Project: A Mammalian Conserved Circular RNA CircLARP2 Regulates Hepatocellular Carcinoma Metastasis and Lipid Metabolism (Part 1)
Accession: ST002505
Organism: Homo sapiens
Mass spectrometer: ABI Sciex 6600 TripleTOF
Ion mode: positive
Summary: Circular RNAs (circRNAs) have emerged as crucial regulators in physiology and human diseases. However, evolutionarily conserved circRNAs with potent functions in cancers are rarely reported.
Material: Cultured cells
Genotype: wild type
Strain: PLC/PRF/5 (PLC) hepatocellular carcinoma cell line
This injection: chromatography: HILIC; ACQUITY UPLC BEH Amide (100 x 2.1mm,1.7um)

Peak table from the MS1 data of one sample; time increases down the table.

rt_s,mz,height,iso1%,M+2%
1063,645.5799,4.9e6,41,-
1063,873.7905,4.7e6,-,-
1063,1000.9243,4.2e6,68,-
1063,251.2000,2.3e6,-,-
1063,901.8020,2.2e6,-,-
1063,869.7540,2.5e7,63,23
1063,817.7625,2.1e7,61,18
1063,677.5483,1.6e7,51,-
1063,974.9081,8.7e6,72,-
1063,911.7464,7.5e6,64,-
1063,960.8366,4.6e6,96,-
1063,985.8164,4.4e6,-,-
1063,1682.5543,3.4e6,-,-
1063,1707.5697,2.3e6,91,-
1064,908.8076,2.4e7,61,-
1064,922.7860,1.8e7,35,-
1064,791.7461,1.6e7,52,16
1064,899.8024,4.6e6,-,-
1064,843.7378,3.8e6,-,-
1064,949.8954,3.6e6,-,-
1064,707.5942,3.0e6,-,-
1064,845.7844,2.8e6,-,-
1064,1011.8328,2.7e6,-,-
1064,943.7976,2.5e6,-,-
1064,1712.5340,1.9e6,155,-
1064,989.8560,1.9e6,-,-
1065,813.7282,2.7e7,65,19
1065,627.5330,2.1e7,-,-
1065,782.7572,1.8e7,59,17
1065,623.5017,1.7e7,47,-
1065,1032.8922,1.3e7,68,-
1065,643.5639,9.9e6,61,-
1065,939.7736,6.3e6,69,-
1065,937.7583,5.2e6,56,-
1065,885.7292,5.1e6,70,-
1065,1687.5139,3.4e6,-,-
1065,888.8368,2.1e7,64,-
1065,962.8504,1.3e7,70,-
1065,947.8002,5.9e6,46,-
1065,787.7129,5.5e6,-,-
